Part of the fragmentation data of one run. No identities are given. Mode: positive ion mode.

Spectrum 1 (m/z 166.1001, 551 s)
m/z (Th) | 124.072 | 126.058 | 148.083 | 149.070 | 166.097
abundance | 126 | 185 | 130 | 175 | 1000

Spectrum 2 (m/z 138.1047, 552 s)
m/z (Th) | 137.088 | 137.104 | 138.063 | 138.102
abundance | 171 | 207 | 322 | 1000

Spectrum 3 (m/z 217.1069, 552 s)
m/z (Th) | 80.947 | 217.107
abundance | 148 | 1000

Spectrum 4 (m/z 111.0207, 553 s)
m/z (Th) | 109.052
abundance | 1000

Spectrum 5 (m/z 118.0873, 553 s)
m/z (Th) | 117.068 | 117.113 | 118.088 | 118.564
abundance | 250 | 160 | 1000 | 53

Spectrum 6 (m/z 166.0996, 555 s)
m/z (Th) | 82.064 | 89.058 | 107.070 | 118.967 | 124.085 | 166.103
abundance | 49 | 165 | 214 | 289 | 211 | 1000

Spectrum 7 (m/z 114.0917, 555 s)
m/z (Th) | 113.074 | 114.057 | 114.093
abundance | 208 | 139 | 1000

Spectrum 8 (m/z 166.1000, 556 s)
m/z (Th) | 125.088 | 126.050 | 166.098
abundance | 237 | 137 | 1000

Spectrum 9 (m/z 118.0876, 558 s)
m/z (Th) | 75.054 | 100.078 | 118.087
abundance | 253 | 247 | 1000

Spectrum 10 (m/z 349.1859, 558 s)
m/z (Th) | 169.048 | 182.036 | 190.910 | 209.100 | 213.969 | 260.926 | 287.206 | 330.813 | 347.180 | 349.189
abundance | 343 | 63 | 181 | 38 | 308 | 216 | 260 | 216 | 197 | 1000

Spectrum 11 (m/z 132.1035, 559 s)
m/z (Th) | 86.098 | 99.896 | 109.019 | 111.021 | 113.964 | 117.962 | 119.958 | 121.929
abundance | 1000 | 724 | 457 | 657 | 505 | 524 | 771 | 428

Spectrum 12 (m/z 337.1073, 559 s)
m/z (Th) | 208.883 | 277.143 | 281.138 | 296.328 | 337.107
abundance | 88 | 96 | 119 | 125 | 1000

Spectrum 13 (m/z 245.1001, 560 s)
m/z (Th) | 107.967 | 124.088 | 204.903 | 245.099
abundance | 240 | 248 | 302 | 1000

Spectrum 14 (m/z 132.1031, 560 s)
m/z (Th) | 86.096 | 87.099 | 99.963 | 118.958 | 132.105
abundance | 771 | 231 | 70 | 159 | 1000

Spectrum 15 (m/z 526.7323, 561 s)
m/z (Th) | 158.963 | 190.902 | 190.968 | 191.909 | 192.895 | 208.914 | 219.147 | 287.189 | 288.841 | 302.113 | 302.706 | 356.823 | 359.816 | 400.259 | 410.909 | 413.886 | 422.819 | 446.878 | 478.738 | 502.667 | 510.975 | 524.345
abundance | 260 | 1000 | 378 | 225 | 181 | 315 | 197 | 55 | 269 | 184 | 47 | 184 | 137 | 280 | 159 | 159 | 315 | 164 | 93 | 137 | 112 | 153

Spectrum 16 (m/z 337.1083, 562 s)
m/z (Th) | 151.097 | 190.906 | 206.785 | 337.104
abundance | 150 | 259 | 24 | 1000

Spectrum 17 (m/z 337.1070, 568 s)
m/z (Th) | 201.058 | 203.060 | 281.095 | 335.220 | 337.103
abundance | 202 | 262 | 143 | 232 | 1000

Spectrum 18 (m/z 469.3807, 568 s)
m/z (Th) | 104.969 | 112.079 | 184.891 | 255.993 | 285.809 | 300.833 | 303.892 | 431.805 | 446.151 | 467.363 | 469.379
abundance | 187 | 162 | 182 | 324 | 177 | 253 | 133 | 128 | 118 | 128 | 1000

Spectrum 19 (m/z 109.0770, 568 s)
m/z (Th) | 109.078
abundance | 1000

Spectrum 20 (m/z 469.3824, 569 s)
m/z (Th) | 111.117 | 189.011 | 257.995 | 287.164 | 388.324 | 451.036 | 467.359 | 469.381
abundance | 119 | 111 | 73 | 42 | 160 | 111 | 95 | 1000

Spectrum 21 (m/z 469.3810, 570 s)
m/z (Th) | 80.946 | 287.176 | 306.013 | 352.818 | 370.996 | 382.834 | 387.029 | 412.974 | 422.781 | 424.728 | 451.968 | 467.163 | 467.370 | 469.379
abundance | 83 | 98 | 15 | 46 | 79 | 52 | 82 | 29 | 52 | 62 | 51 | 46 | 59 | 1000

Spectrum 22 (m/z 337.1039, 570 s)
m/z (Th) | 101.064 | 132.984 | 185.030 | 203.073 | 256.022 | 335.064 | 335.228 | 335.285 | 337.104
abundance | 180 | 195 | 102 | 233 | 208 | 100 | 193 | 135 | 1000

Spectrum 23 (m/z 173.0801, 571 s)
m/z (Th) | 130.075 | 133.923 | 169.950 | 173.081
abundance | 163 | 126 | 172 | 1000

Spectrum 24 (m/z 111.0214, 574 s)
m/z (Th) | 85.073 | 88.006 | 100.010
abundance | 147 | 1000 | 133

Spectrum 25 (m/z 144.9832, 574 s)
m/z (Th) | 85.046 | 102.071 | 103.957 | 121.966 | 122.973 | 123.968 | 131.960 | 144.981
abundance | 96 | 93 | 144 | 1000 | 76 | 203 | 82 | 724

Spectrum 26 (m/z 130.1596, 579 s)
m/z (Th) | 99.928 | 130.161
abundance | 92 | 1000

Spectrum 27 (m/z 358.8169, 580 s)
m/z (Th) | 190.905 | 191.155 | 191.903 | 221.112 | 225.110 | 288.828 | 299.126 | 300.935 | 313.197 | 357.226 | 357.287
abundance | 1000 | 74 | 369 | 568 | 494 | 227 | 403 | 375 | 511 | 170 | 363

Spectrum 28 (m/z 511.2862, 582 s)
m/z (Th) | 142.941 | 184.896 | 231.145 | 253.266 | 255.063 | 255.257 | 271.272 | 274.112 | 282.279 | 294.936 | 301.204 | 310.320 | 344.927 | 469.378 | 492.959 | 508.385 | 509.500 | 511.288
abundance | 1000 | 97 | 106 | 152 | 99 | 173 | 121 | 99 | 199 | 119 | 126 | 160 | 100 | 80 | 154 | 82 | 310 | 576

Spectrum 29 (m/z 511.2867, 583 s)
m/z (Th) | 142.940 | 158.963 | 160.949 | 171.094 | 184.976 | 202.998 | 204.960 | 216.915 | 225.233 | 226.237 | 253.258 | 254.247 | 282.280 | 283.098 | 299.304 | 309.326 | 311.314 | 342.882 | 433.334 | 438.833 | 469.386 | 508.414 | 509.501 | 511.282
abundance | 1000 | 70 | 99 | 52 | 55 | 91 | 61 | 91 | 70 | 58 | 108 | 244 | 122 | 70 | 48 | 53 | 54 | 52 | 70 | 65 | 109 | 54 | 120 | 292

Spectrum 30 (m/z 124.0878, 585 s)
m/z (Th) | 123.093 | 123.962 | 124.035 | 124.087
abundance | 114 | 15 | 12 | 1000

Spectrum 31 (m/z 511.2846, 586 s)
m/z (Th) | 142.939 | 142.963 | 143.968 | 144.932 | 160.950 | 170.045 | 190.903 | 255.244 | 315.044 | 342.909 | 383.010 | 385.767 | 397.026 | 403.235 | 420.783 | 466.788 | 469.389 | 477.311 | 490.989 | 511.279
abundance | 1000 | 118 | 83 | 68 | 193 | 73 | 50 | 104 | 65 | 66 | 47 | 86 | 72 | 48 | 70 | 54 | 112 | 56 | 45 | 290

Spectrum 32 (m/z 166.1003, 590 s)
m/z (Th) | 124.083 | 125.108 | 149.063 | 166.099
abundance | 142 | 107 | 63 | 1000

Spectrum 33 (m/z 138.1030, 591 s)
m/z (Th) | 137.106 | 138.067 | 138.103
abundance | 236 | 101 | 1000

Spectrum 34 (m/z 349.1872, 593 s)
m/z (Th) | 118.967 | 180.924 | 291.141 | 347.174 | 349.184
abundance | 139 | 60 | 94 | 89 | 1000

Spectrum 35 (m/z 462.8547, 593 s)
m/z (Th) | 90.980 | 148.064 | 158.968 | 179.081 | 192.899 | 226.958 | 242.935 | 271.086 | 327.999 | 442.769
abundance | 393 | 326 | 450 | 203 | 270 | 1000 | 190 | 185 | 172 | 146

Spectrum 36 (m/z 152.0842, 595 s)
m/z (Th) | 83.061 | 110.074 | 135.067 | 152.084
abundance | 33 | 327 | 203 | 1000

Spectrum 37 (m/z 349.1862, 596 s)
m/z (Th) | 113.131 | 171.063 | 184.889 | 282.172 | 282.842 | 283.132 | 284.806 | 285.817 | 300.802 | 347.189 | 349.187
abundance | 193 | 177 | 75 | 149 | 88 | 110 | 50 | 64 | 108 | 153 | 1000

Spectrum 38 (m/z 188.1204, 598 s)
m/z (Th) | 119.979 | 120.083 | 152.945 | 165.946 | 172.103 | 188.121
abundance | 217 | 163 | 165 | 149 | 190 | 1000

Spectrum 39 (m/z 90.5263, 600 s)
m/z (Th) | 79.017 | 88.022 | 88.195
abundance | 501 | 1000 | 67

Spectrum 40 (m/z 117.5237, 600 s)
m/z (Th) | 99.953 | 99.990 | 113.965
abundance | 917 | 905 | 1000

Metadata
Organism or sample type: Homo sapiens
Acquired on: maXis
This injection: material: facial skin swab; method: C18 reverse phase, ESI positive, maXis; extract: ethanol-water 1:1; clinical group: healthy
Project: Shiseido skin samples
